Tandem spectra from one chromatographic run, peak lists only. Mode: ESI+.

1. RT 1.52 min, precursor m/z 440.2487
[136.075:14]
[147.076:38]
[148.078:23]
[197.125:19]
[225.096:13]
[226.117:19]
[227.105:29]
[244.129:100]
[245.043:13]
[245.132:15]

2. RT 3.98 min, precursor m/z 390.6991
[136.079:58]
[149.022:67]
[150.027:57]
[171.114:92]
[183.149:56]
[225.100:100]
[227.105:66]
[344.183:85]
[345.178:55]
[376.203:78]

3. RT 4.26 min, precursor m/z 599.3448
[229.154:11]
[245.128:18]
[263.139:32]
[340.133:16]
[360.191:100]
[361.197:31]
[370.222:12]
[459.197:10]
[459.258:12]
[499.308:10]

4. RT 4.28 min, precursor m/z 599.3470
[217.133:10]
[230.115:11]
[263.136:25]
[283.127:10]
[296.195:12]
[360.190:100]
[361.195:55]
[444.241:11]
[487.204:12]
[597.333:11]

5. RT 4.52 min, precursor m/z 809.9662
[86.105:7]
[175.798:7]
[194.159:7]
[261.126:7]
[264.145:7]
[360.191:100]
[361.197:36]
[362.206:10]
[524.240:8]
[636.965:7]

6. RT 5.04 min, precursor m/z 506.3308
[222.927:91]
[236.117:97]
[245.158:92]
[301.138:100]
[302.139:91]
[340.856:94]
[346.891:94]
[358.072:92]
[359.013:92]
[499.726:95]

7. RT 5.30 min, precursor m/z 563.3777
[207.007:12]
[223.001:12]
[224.971:16]
[233.130:12]
[236.970:12]
[271.972:13]
[363.972:13]
[448.298:13]
[544.875:13]
[563.373:100]

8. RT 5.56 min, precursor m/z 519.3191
[164.989:10]
[228.978:9]
[260.163:100]
[261.168:10]
[262.168:20]
[262.976:10]
[274.153:10]
[296.971:10]
[357.012:12]
[367.980:10]

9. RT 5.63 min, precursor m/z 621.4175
[115.038:6]
[261.164:6]
[267.011:6]
[298.986:6]
[398.180:6]
[413.966:7]
[451.329:6]
[478.984:6]
[495.983:6]
[621.416:100]

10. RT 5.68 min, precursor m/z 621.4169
[131.004:15]
[167.843:14]
[211.912:18]
[271.166:16]
[373.166:17]
[424.877:15]
[490.046:15]
[510.911:18]
[511.608:16]
[621.415:100]

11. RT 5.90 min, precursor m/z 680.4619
[130.114:74]
[131.000:67]
[164.928:63]
[179.005:63]
[237.954:83]
[316.890:62]
[374.012:61]
[419.233:60]
[480.962:68]
[680.465:100]

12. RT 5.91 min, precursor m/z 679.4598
[109.104:9]
[159.924:12]
[213.086:11]
[400.153:8]
[447.119:9]
[454.192:11]
[489.073:12]
[538.499:9]
[611.800:10]
[679.460:100]

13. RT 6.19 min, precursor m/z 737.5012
[89.074:12]
[104.052:14]
[151.005:13]
[159.066:11]
[205.076:14]
[323.312:11]
[437.195:31]
[505.986:12]
[692.758:11]
[737.503:100]

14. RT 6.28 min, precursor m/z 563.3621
[188.088:17]
[190.037:14]
[239.031:14]
[277.266:13]
[292.169:30]
[293.169:25]
[294.181:100]
[298.034:15]
[312.194:22]
[373.147:14]

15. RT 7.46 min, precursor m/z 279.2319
[81.071:10]
[91.057:11]
[91.922:12]
[94.038:15]
[121.030:22]
[146.060:9]
[149.024:100]
[149.047:10]
[155.082:9]
[192.090:14]

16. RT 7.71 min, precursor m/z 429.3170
[95.090:11]
[169.038:8]
[178.173:8]
[273.919:9]
[286.945:10]
[325.336:9]
[343.227:9]
[369.167:11]
[389.174:9]
[429.321:100]

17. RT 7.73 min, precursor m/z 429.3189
[95.088:11]
[164.925:12]
[172.992:11]
[278.269:11]
[299.977:10]
[318.868:11]
[321.051:12]
[371.191:11]
[420.006:10]
[429.315:100]

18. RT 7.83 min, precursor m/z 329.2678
[98.986:37]
[121.013:31]
[124.924:28]
[149.057:28]
[161.072:28]
[172.074:53]
[173.094:31]
[185.080:28]
[189.167:34]
[329.267:100]

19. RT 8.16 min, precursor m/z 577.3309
[104.988:8]
[131.109:9]
[177.079:8]
[276.125:12]
[319.152:8]
[379.171:100]
[380.171:21]
[407.199:21]
[408.202:12]
[577.325:9]

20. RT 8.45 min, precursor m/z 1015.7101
[87.044:15]
[123.939:13]
[198.855:12]
[489.294:11]
[494.055:13]
[639.129:12]
[685.435:100]
[686.295:12]
[686.437:63]
[687.444:37]

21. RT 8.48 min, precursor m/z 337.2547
[110.098:8]
[132.994:6]
[150.091:10]
[152.110:9]
[154.082:6]
[165.092:9]
[195.086:22]
[224.129:100]
[225.134:15]
[226.136:9]

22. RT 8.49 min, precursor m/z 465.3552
[85.067:13]
[184.954:10]
[198.966:22]
[201.067:9]
[216.071:10]
[259.154:10]
[353.266:10]
[368.355:17]
[463.300:12]
[465.357:100]

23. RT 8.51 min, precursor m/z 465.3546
[56.984:6]
[162.030:6]
[234.005:8]
[278.127:6]
[311.296:8]
[328.319:10]
[353.230:11]
[450.409:6]
[463.298:6]
[465.355:100]

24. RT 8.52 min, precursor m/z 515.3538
[199.118:16]
[238.162:16]
[286.840:16]
[303.201:16]
[313.245:18]
[345.223:17]
[363.171:31]
[364.173:23]
[426.119:16]
[515.356:100]

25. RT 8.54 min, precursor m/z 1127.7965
[266.732:9]
[460.911:10]
[465.352:100]
[466.357:59]
[467.362:10]
[527.307:10]
[568.044:11]
[669.207:11]
[681.425:12]
[737.363:11]

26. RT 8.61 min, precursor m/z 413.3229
[95.084:12]
[153.053:12]
[246.299:12]
[263.169:9]
[305.049:11]
[332.217:11]
[367.306:10]
[410.483:10]
[411.474:10]
[413.323:100]

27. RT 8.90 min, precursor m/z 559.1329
[99.080:13]
[177.109:14]
[181.161:23]
[184.884:14]
[199.091:15]
[199.130:14]
[223.065:18]
[298.032:14]
[406.210:17]
[559.130:100]

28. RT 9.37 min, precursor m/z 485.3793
[123.942:12]
[140.109:10]
[235.056:11]
[249.844:10]
[269.154:9]
[321.237:10]
[347.281:9]
[358.160:11]
[483.286:9]
[485.382:100]

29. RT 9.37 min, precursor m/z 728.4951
[117.091:6]
[133.088:7]
[166.087:11]
[591.531:16]
[592.539:7]
[685.436:100]
[686.442:57]
[687.450:15]
[703.437:8]
[726.460:9]

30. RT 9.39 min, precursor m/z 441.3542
[103.056:12]
[201.132:13]
[270.316:11]
[331.200:11]
[340.310:11]
[357.141:12]
[372.844:12]
[399.228:11]
[439.503:12]
[441.355:100]

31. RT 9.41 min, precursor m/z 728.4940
[222.141:8]
[255.153:7]
[342.197:8]
[464.314:7]
[478.353:7]
[591.531:10]
[685.435:100]
[686.436:61]
[687.437:17]
[728.494:20]

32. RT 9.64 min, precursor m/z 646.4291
[207.133:15]
[234.150:27]
[241.102:18]
[262.138:28]
[280.151:28]
[474.278:18]
[534.302:19]
[586.409:23]
[587.416:20]
[646.429:100]

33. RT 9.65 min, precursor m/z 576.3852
[133.085:43]
[167.092:23]
[177.113:31]
[286.063:25]
[377.213:29]
[537.310:100]
[538.312:24]
[573.429:46]
[573.485:23]
[576.386:94]

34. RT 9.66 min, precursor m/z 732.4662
[235.177:22]
[249.107:46]
[591.527:25]
[671.462:23]
[672.469:22]
[673.451:35]
[687.443:37]
[728.478:24]
[730.456:27]
[732.469:100]

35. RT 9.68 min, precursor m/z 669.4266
[132.103:24]
[145.086:29]
[200.118:30]
[203.131:44]
[227.126:22]
[397.213:27]
[415.233:27]
[483.361:29]
[666.437:22]
[669.427:100]

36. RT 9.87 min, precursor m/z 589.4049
[95.088:15]
[133.085:15]
[161.191:16]
[191.121:15]
[199.129:100]
[200.136:20]
[250.135:20]
[329.093:15]
[413.268:49]
[587.543:22]

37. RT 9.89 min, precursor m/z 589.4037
[132.103:12]
[179.132:13]
[199.131:100]
[286.143:22]
[301.147:16]
[309.327:12]
[310.297:12]
[413.268:23]
[414.274:17]
[587.537:30]

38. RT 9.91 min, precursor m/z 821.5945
[131.070:14]
[133.085:26]
[157.088:15]
[200.118:16]
[284.817:15]
[413.265:20]
[591.497:19]
[602.420:14]
[757.092:13]
[821.598:100]

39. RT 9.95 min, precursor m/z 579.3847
[97.103:14]
[121.097:15]
[187.089:14]
[233.075:17]
[250.098:13]
[345.161:12]
[407.301:14]
[467.261:23]
[523.307:13]
[579.383:100]

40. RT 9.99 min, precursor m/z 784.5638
[117.091:100]
[175.132:70]
[178.107:42]
[185.112:39]
[186.123:56]
[244.164:88]
[301.211:40]
[356.209:40]
[563.373:47]
[784.554:58]

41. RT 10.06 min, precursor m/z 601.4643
[147.012:10]
[176.083:10]
[245.102:10]
[273.070:10]
[303.197:10]
[421.278:10]
[438.202:10]
[599.408:16]
[599.535:12]
[601.461:100]

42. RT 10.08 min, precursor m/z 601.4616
[166.089:7]
[177.065:6]
[291.804:7]
[294.728:6]
[311.294:6]
[322.159:6]
[343.132:6]
[540.983:6]
[599.471:8]
[601.463:100]

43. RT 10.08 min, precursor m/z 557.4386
[140.049:7]
[162.053:7]
[195.068:7]
[221.137:6]
[222.980:7]
[261.173:6]
[318.992:7]
[541.006:7]
[554.353:6]
[557.438:100]

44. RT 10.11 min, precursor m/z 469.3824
[105.005:12]
[111.127:11]
[162.932:11]
[198.964:15]
[240.271:10]
[321.336:9]
[467.204:12]
[467.266:10]
[467.539:12]
[469.385:100]

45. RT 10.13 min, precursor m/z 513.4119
[118.083:2]
[123.058:2]
[171.075:3]
[205.084:2]
[256.273:3]
[283.252:3]
[345.163:2]
[427.297:2]
[511.828:3]
[513.411:100]

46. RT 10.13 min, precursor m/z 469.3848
[95.099:2]
[147.121:3]
[161.032:3]
[213.931:2]
[311.186:2]
[406.220:3]
[425.327:2]
[466.565:2]
[467.450:3]
[469.385:100]

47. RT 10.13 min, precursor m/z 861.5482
[415.173:65]
[416.177:39]
[471.237:62]
[472.236:22]
[527.301:100]
[528.301:24]
[563.232:15]
[581.238:28]
[638.305:18]
[693.369:15]

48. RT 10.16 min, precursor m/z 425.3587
[81.071:6]
[102.092:5]
[259.128:4]
[314.382:6]
[315.130:4]
[366.677:5]
[371.332:4]
[385.161:6]
[412.362:6]
[425.360:100]

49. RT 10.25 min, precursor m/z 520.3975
[131.087:20]
[135.078:16]
[190.123:28]
[191.106:34]
[250.143:100]
[251.145:28]
[278.135:25]
[296.143:17]
[408.277:17]
[520.404:24]

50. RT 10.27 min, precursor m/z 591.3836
[193.048:23]
[211.060:48]
[310.308:23]
[417.247:18]
[531.360:28]
[532.361:29]
[552.372:18]
[588.557:19]
[589.373:18]
[591.382:100]

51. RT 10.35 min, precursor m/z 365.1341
[90.977:81]
[132.000:79]
[139.037:73]
[184.890:100]
[185.881:66]
[222.046:63]
[250.201:91]
[349.313:99]
[362.953:73]
[365.137:70]

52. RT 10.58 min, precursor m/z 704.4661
[115.081:16]
[157.121:36]
[200.115:17]
[308.247:16]
[318.849:16]
[559.528:17]
[663.452:17]
[701.502:100]
[702.513:43]
[704.457:50]

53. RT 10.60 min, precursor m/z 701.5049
[115.074:13]
[157.124:12]
[173.076:14]
[375.181:21]
[385.279:12]
[560.551:13]
[589.383:19]
[698.444:16]
[699.448:28]
[701.506:100]

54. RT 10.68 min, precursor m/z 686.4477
[117.094:40]
[130.936:38]
[322.207:44]
[337.222:49]
[385.373:41]
[615.490:42]
[617.499:42]
[683.427:79]
[684.436:51]
[686.440:100]

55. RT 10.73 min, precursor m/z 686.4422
[87.046:38]
[309.974:39]
[615.481:61]
[617.501:72]
[618.502:39]
[624.507:47]
[683.443:82]
[683.951:41]
[684.445:78]
[686.438:100]

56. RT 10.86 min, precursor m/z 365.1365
[107.965:60]
[140.959:70]
[159.199:71]
[163.113:100]
[165.128:81]
[183.186:82]
[187.117:71]
[203.947:66]
[226.947:77]
[349.310:61]

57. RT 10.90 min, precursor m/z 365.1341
[82.943:91]
[115.078:68]
[133.087:100]
[156.051:78]
[175.116:79]
[176.074:82]
[182.153:81]
[184.911:90]
[202.897:75]
[318.742:85]

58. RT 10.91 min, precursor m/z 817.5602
[216.099:33]
[220.948:32]
[283.109:32]
[325.751:32]
[401.258:31]
[814.533:64]
[815.104:47]
[815.538:51]
[816.038:37]
[817.569:100]

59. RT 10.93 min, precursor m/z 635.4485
[225.072:15]
[309.326:16]
[324.311:14]
[467.204:14]
[521.304:20]
[523.324:32]
[565.143:14]
[632.502:17]
[633.432:100]
[635.448:97]

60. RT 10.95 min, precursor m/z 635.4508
[177.117:9]
[371.161:10]
[409.186:14]
[450.229:9]
[468.545:9]
[521.306:28]
[523.320:20]
[524.322:10]
[633.436:74]
[635.450:100]

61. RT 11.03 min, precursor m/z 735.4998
[221.080:22]
[237.079:34]
[239.089:40]
[257.103:37]
[305.782:18]
[732.542:19]
[733.481:100]
[733.546:34]
[733.990:18]
[735.494:86]

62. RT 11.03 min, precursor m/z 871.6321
[87.044:42]
[117.093:100]
[175.130:81]
[185.120:40]
[206.133:42]
[215.144:65]
[234.181:44]
[244.167:76]
[563.486:40]
[870.108:40]

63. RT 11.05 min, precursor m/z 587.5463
[139.077:7]
[199.126:7]
[283.259:8]
[351.217:7]
[380.242:8]
[437.187:7]
[445.272:8]
[474.353:9]
[531.372:9]
[587.548:100]

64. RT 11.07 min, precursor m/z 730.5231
[115.079:19]
[294.130:26]
[295.135:20]
[391.283:26]
[477.321:22]
[527.348:19]
[727.456:22]
[727.496:23]
[728.498:40]
[730.524:100]

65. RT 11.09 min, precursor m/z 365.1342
[117.938:77]
[121.070:92]
[163.054:96]
[165.019:78]
[176.069:82]
[182.156:72]
[206.089:77]
[312.337:75]
[320.972:94]
[349.317:100]

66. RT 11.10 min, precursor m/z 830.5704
[87.046:12]
[117.089:13]
[164.114:12]
[175.132:14]
[186.122:12]
[215.165:11]
[612.050:11]
[771.547:14]
[828.562:18]
[830.573:100]

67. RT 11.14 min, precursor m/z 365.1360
[116.055:85]
[123.131:78]
[149.130:70]
[183.185:65]
[184.169:63]
[197.246:59]
[217.101:66]
[276.820:100]
[321.173:56]
[345.176:63]

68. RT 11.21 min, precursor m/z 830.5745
[107.965:10]
[175.955:15]
[200.124:19]
[244.182:11]
[261.177:10]
[334.166:10]
[770.545:13]
[771.560:11]
[828.555:13]
[830.573:100]

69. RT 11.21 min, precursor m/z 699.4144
[115.081:17]
[117.090:18]
[226.950:20]
[299.302:16]
[351.941:16]
[456.318:16]
[568.452:16]
[621.427:17]
[697.564:18]
[699.412:100]

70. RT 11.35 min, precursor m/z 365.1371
[117.073:63]
[158.964:72]
[162.048:45]
[166.158:60]
[184.890:100]
[198.913:49]
[209.083:41]
[269.156:91]
[285.690:71]
[330.097:68]

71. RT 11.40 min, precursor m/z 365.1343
[105.029:99]
[124.110:63]
[161.863:75]
[200.872:83]
[204.134:73]
[253.077:65]
[266.297:100]
[305.212:70]
[349.320:93]
[365.130:89]

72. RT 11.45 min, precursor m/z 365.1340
[90.975:58]
[105.071:69]
[107.964:60]
[140.850:41]
[158.984:53]
[183.220:66]
[201.125:48]
[349.329:100]
[354.389:54]
[363.341:43]

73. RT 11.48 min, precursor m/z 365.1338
[116.053:88]
[157.086:82]
[162.048:89]
[183.191:80]
[211.117:79]
[242.076:80]
[260.213:98]
[261.160:82]
[336.137:100]
[363.278:88]

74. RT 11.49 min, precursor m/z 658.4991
[225.077:12]
[434.255:8]
[437.211:6]
[544.356:7]
[545.364:8]
[546.374:39]
[547.374:12]
[548.383:7]
[656.483:9]
[658.500:100]

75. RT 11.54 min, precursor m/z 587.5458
[107.967:15]
[185.133:17]
[192.045:15]
[216.922:18]
[230.017:18]
[424.270:15]
[477.305:18]
[585.473:15]
[585.524:28]
[587.545:100]

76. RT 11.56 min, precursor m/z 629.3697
[210.049:13]
[216.921:14]
[236.132:12]
[278.222:11]
[385.020:12]
[487.276:11]
[553.343:11]
[588.999:12]
[627.552:15]
[629.368:100]

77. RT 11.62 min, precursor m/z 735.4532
[108.089:18]
[130.157:25]
[287.201:16]
[288.209:14]
[345.186:17]
[575.419:21]
[611.540:17]
[701.001:15]
[733.548:19]
[735.453:100]

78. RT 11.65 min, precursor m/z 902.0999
[87.043:53]
[175.130:25]
[200.121:23]
[203.133:26]
[226.952:28]
[230.138:25]
[261.170:31]
[287.175:23]
[316.710:23]
[902.096:100]

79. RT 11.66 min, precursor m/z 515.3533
[97.066:18]
[226.952:18]
[256.307:15]
[370.234:14]
[372.168:15]
[393.213:14]
[456.399:15]
[512.499:26]
[513.414:31]
[515.358:100]

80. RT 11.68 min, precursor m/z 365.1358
[140.978:68]
[148.034:87]
[161.020:61]
[162.999:71]
[172.034:100]
[220.061:77]
[273.242:92]
[329.199:65]
[349.325:62]
[363.201:65]

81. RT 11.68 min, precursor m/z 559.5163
[159.061:15]
[222.972:14]
[226.951:16]
[279.017:16]
[399.216:14]
[515.314:27]
[539.377:14]
[557.443:31]
[557.494:20]
[559.513:100]

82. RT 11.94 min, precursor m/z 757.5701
[125.020:15]
[175.132:16]
[176.070:19]
[216.924:27]
[242.266:16]
[247.158:18]
[258.166:16]
[330.231:21]
[515.135:17]
[757.568:100]

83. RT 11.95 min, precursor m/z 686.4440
[157.124:35]
[186.120:42]
[271.261:43]
[364.211:43]
[397.831:36]
[469.224:44]
[538.998:39]
[618.230:37]
[683.433:100]
[684.445:95]

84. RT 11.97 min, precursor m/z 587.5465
[181.942:17]
[200.126:16]
[329.238:17]
[365.015:16]
[474.307:27]
[476.077:16]
[530.385:19]
[584.872:17]
[585.523:26]
[587.546:100]

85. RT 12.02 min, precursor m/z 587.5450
[148.933:15]
[225.015:14]
[226.949:22]
[407.282:13]
[417.000:13]
[487.312:13]
[518.216:14]
[585.485:20]
[585.533:28]
[587.548:100]

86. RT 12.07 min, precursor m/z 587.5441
[226.955:14]
[230.170:13]
[247.203:14]
[247.998:12]
[272.082:11]
[318.732:16]
[437.207:11]
[584.395:13]
[585.529:35]
[587.544:100]

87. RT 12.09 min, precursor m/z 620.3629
[106.948:29]
[156.143:28]
[190.017:31]
[283.268:42]
[527.305:28]
[540.719:28]
[554.853:28]
[617.446:60]
[617.926:33]
[620.363:100]

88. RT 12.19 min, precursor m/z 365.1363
[132.987:52]
[162.050:100]
[184.899:51]
[193.091:62]
[200.236:59]
[201.033:63]
[226.953:59]
[228.233:53]
[321.839:58]
[350.135:68]

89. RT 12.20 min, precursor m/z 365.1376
[90.975:87]
[91.063:72]
[95.090:100]
[151.042:66]
[162.046:68]
[163.006:68]
[171.097:78]
[174.069:91]
[199.130:62]
[213.778:72]

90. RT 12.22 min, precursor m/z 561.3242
[162.999:24]
[178.997:22]
[205.053:22]
[216.923:26]
[357.150:29]
[515.320:29]
[516.306:31]
[559.384:81]
[559.516:100]
[561.325:89]

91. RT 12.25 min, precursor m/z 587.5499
[80.947:13]
[162.048:17]
[228.972:14]
[324.051:12]
[350.965:13]
[361.909:13]
[584.528:13]
[585.462:13]
[585.519:15]
[587.546:100]

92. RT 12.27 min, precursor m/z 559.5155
[87.054:13]
[157.071:12]
[158.962:16]
[162.056:22]
[240.145:13]
[266.979:12]
[301.204:12]
[515.326:20]
[557.444:19]
[559.519:100]

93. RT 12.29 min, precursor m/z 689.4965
[107.965:7]
[133.088:8]
[242.855:8]
[265.189:8]
[295.860:8]
[326.891:9]
[577.370:15]
[686.440:19]
[687.427:14]
[689.500:100]

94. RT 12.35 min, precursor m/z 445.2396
[78.963:9]
[88.968:11]
[176.043:8]
[210.055:8]
[226.942:8]
[287.145:8]
[309.109:8]
[399.229:18]
[443.335:12]
[445.238:100]

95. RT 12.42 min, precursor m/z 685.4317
[115.072:16]
[152.135:17]
[158.974:34]
[206.892:21]
[216.919:24]
[226.952:25]
[241.071:29]
[467.195:17]
[683.429:44]
[685.428:100]

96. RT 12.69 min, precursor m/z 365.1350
[90.981:100]
[158.102:81]
[158.961:57]
[159.016:82]
[162.050:82]
[163.004:75]
[171.016:57]
[304.074:77]
[324.333:62]
[363.249:68]

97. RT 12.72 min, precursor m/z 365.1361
[90.979:100]
[136.062:76]
[162.048:78]
[162.066:66]
[184.889:88]
[305.149:70]
[309.275:66]
[338.339:71]
[357.410:76]
[363.193:87]

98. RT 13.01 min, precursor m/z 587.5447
[147.048:17]
[157.128:20]
[159.961:16]
[200.137:17]
[216.926:16]
[315.867:19]
[545.342:18]
[565.369:21]
[585.246:16]
[587.548:100]

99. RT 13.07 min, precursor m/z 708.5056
[495.262:61]
[496.262:36]
[551.324:81]
[552.324:35]
[607.384:100]
[608.388:56]
[663.446:83]
[664.454:54]
[665.443:13]
[708.496:14]

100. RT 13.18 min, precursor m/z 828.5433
[124.087:17]
[148.089:14]
[164.121:14]
[165.111:53]
[166.097:100]
[216.922:13]
[226.953:21]
[362.925:15]
[420.883:22]
[686.430:13]

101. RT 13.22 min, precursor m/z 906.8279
[124.088:32]
[226.953:100]
[242.283:81]
[247.171:43]
[299.056:27]
[362.926:43]
[430.916:42]
[498.908:33]
[634.872:40]
[663.453:75]

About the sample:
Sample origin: Achromobacter xylosoxidans
Mass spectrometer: maXis
Preparation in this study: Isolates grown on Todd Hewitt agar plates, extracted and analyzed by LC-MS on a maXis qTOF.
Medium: Todd Hewitt agar
Material: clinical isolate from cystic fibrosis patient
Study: CF Strains Todd Hewitt Agar
Repository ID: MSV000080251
